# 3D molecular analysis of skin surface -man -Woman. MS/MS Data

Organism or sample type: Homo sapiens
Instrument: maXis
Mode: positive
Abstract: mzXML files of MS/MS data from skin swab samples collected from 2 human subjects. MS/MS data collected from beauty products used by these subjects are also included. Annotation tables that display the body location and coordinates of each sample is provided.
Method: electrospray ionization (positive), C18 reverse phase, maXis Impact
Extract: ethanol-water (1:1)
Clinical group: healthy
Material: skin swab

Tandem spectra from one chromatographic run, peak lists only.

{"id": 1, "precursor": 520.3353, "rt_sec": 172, "msms": [[503.301,1000],[520.332,868],[504.309,820],[239.089,376],[415.242,292],[265.168,288],[270.981,260],[219.103,244],[221.135,232],[439.141,232],[439.324,208],[498.469,208],[459.286,196],[325.204,192],[505.339,192],[177.106,188],[334.100,188],[328.186,180],[504.347,180],[459.144,172],[136.856,168],[385.108,168],[201.090,164],[211.067,164],[133.090,160],[499.109,160],[168.990,156],[303.081,156]]}

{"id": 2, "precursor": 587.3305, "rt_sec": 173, "msms": [[587.328,1000],[177.114,254],[133.088,238],[178.116,177],[155.071,171],[331.165,162],[175.097,127],[551.320,127],[219.122,122],[221.138,117],[481.296,117],[151.096,116],[199.100,106],[350.181,103],[287.150,102],[261.131,95],[305.158,92],[349.181,92],[544.301,92],[209.083,91],[173.077,87],[421.652,85],[351.196,81],[437.238,80],[105.074,78],[484.268,77],[219.073,76],[369.977,76]]}

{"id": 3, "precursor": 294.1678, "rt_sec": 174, "msms": [[279.134,1000],[160.135,947],[197.111,759],[275.149,634],[133.107,616],[261.145,527],[142.124,518],[233.097,500],[177.113,464],[217.107,464],[133.084,455],[263.140,455],[285.147,455],[227.011,446],[208.077,438],[251.113,438],[109.100,420],[292.085,420],[175.093,411],[205.036,411],[223.071,411],[241.135,402],[266.174,402],[219.122,393],[256.267,384],[149.099,375],[257.249,375],[292.128,375]]}

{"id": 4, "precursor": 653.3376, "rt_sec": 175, "msms": [[653.331,1000],[158.089,197],[337.181,165],[600.809,159],[301.130,156],[437.079,146],[500.181,146],[250.123,143],[334.159,140],[499.082,140],[572.135,140],[290.719,136],[131.053,133],[196.041,133],[221.048,133],[263.172,133],[649.338,133],[321.126,130],[359.042,130],[517.314,130],[167.071,127],[272.089,127],[311.088,127],[349.126,127],[372.109,121],[453.710,121],[369.220,117],[650.368,114]]}

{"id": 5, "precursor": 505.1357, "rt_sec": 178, "msms": [[505.133,1000],[209.157,148],[191.149,108],[319.064,73],[502.128,69],[281.135,66],[323.140,66],[225.060,63],[265.145,63],[195.173,62],[201.055,61],[443.065,61],[264.103,59],[151.116,57],[463.127,57],[486.203,57],[181.050,55],[371.218,54],[137.089,53],[176.042,53],[443.161,53],[474.113,53],[107.046,52],[204.083,52],[491.173,52],[503.265,52],[229.046,50],[324.656,50]]}

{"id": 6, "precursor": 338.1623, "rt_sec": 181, "msms": [[338.165,1000],[327.174,600],[175.094,394],[195.125,371],[327.667,359],[171.001,335],[89.057,329],[219.120,329],[316.184,329],[133.085,318],[149.017,318],[131.080,312],[263.157,306],[208.097,300],[175.075,294],[228.980,294],[230.107,294],[108.083,288],[224.181,282],[285.154,282],[336.179,282],[197.109,276],[241.154,276],[241.134,271],[281.039,271],[298.050,271],[155.073,265],[261.130,265]]}

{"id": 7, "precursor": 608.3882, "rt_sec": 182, "msms": [[608.381,1000],[592.360,492],[591.360,463],[593.357,241],[133.086,238],[257.010,229],[175.104,184],[251.129,181],[363.187,178],[590.280,175],[120.081,171],[357.163,171],[434.885,171],[555.220,162],[281.105,156],[327.250,152],[401.072,149],[182.055,146],[371.173,146],[487.159,146],[573.273,146],[606.340,146],[268.168,143],[353.150,143],[181.047,140],[177.115,136],[302.094,136],[367.230,136]]}

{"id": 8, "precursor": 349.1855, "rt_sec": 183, "msms": [[338.192,1000],[349.183,496],[338.694,493],[230.112,442],[252.127,318],[241.131,264],[208.104,259],[305.153,221],[331.177,181],[318.174,178],[133.089,172],[316.184,170],[128.031,162],[274.137,162],[294.159,159],[133.106,156],[272.109,156],[329.160,156],[88.955,154],[252.155,148],[155.088,143],[295.164,143],[309.262,143],[312.170,143],[110.104,140],[209.109,140],[219.123,140],[250.149,140]]}

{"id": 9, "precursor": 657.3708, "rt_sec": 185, "msms": [[657.367,1000],[654.409,78],[654.346,52],[333.123,42],[285.128,40],[133.037,35],[319.968,32],[418.235,32],[636.351,31],[197.088,30],[322.891,30],[289.198,29],[151.038,29],[655.190,29],[267.157,28],[341.144,28],[346.180,28],[653.499,28],[265.162,27],[425.133,27],[561.536,27],[396.236,27],[653.365,27],[237.104,26],[243.067,26],[291.093,26],[317.233,26],[653.332,26]]}

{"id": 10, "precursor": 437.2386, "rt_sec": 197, "msms": [[437.233,1000],[426.244,461],[296.157,266],[274.143,244],[133.088,243],[426.749,239],[435.227,231],[305.162,193],[252.124,177],[434.757,171],[329.685,164],[340.165,164],[435.270,161],[349.195,152],[318.165,126],[382.216,126],[331.184,118],[285.158,115],[402.153,115],[434.661,113],[230.119,107],[263.147,105],[340.710,102],[395.179,100],[317.116,93],[427.252,93],[221.146,92],[296.054,92]]}

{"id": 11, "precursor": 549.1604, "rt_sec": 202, "msms": [[549.156,1000],[177.116,96],[539.653,62],[285.116,60],[272.151,57],[345.102,56],[313.113,53],[492.750,53],[418.262,52],[523.757,52],[413.720,51],[328.128,50],[309.191,49],[545.782,49],[328.085,48],[140.838,46],[456.176,46],[326.235,43],[419.225,43],[462.506,43],[151.174,42],[218.069,42],[233.139,42],[243.116,42],[265.135,42],[502.783,42],[526.511,42],[533.296,42]]}

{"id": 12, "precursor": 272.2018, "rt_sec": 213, "msms": [[272.200,1000],[213.126,138],[173.103,100],[212.052,98],[191.030,93],[158.963,91],[193.057,86],[151.096,84],[210.184,83],[215.139,83],[175.143,81],[248.079,81],[123.890,79],[131.089,79],[178.058,79],[211.097,77],[210.077,76],[116.063,74],[120.026,74],[214.138,72],[117.071,71],[198.097,71],[148.086,69],[189.126,69],[229.121,69],[132.057,65],[159.077,65],[164.920,64]]}
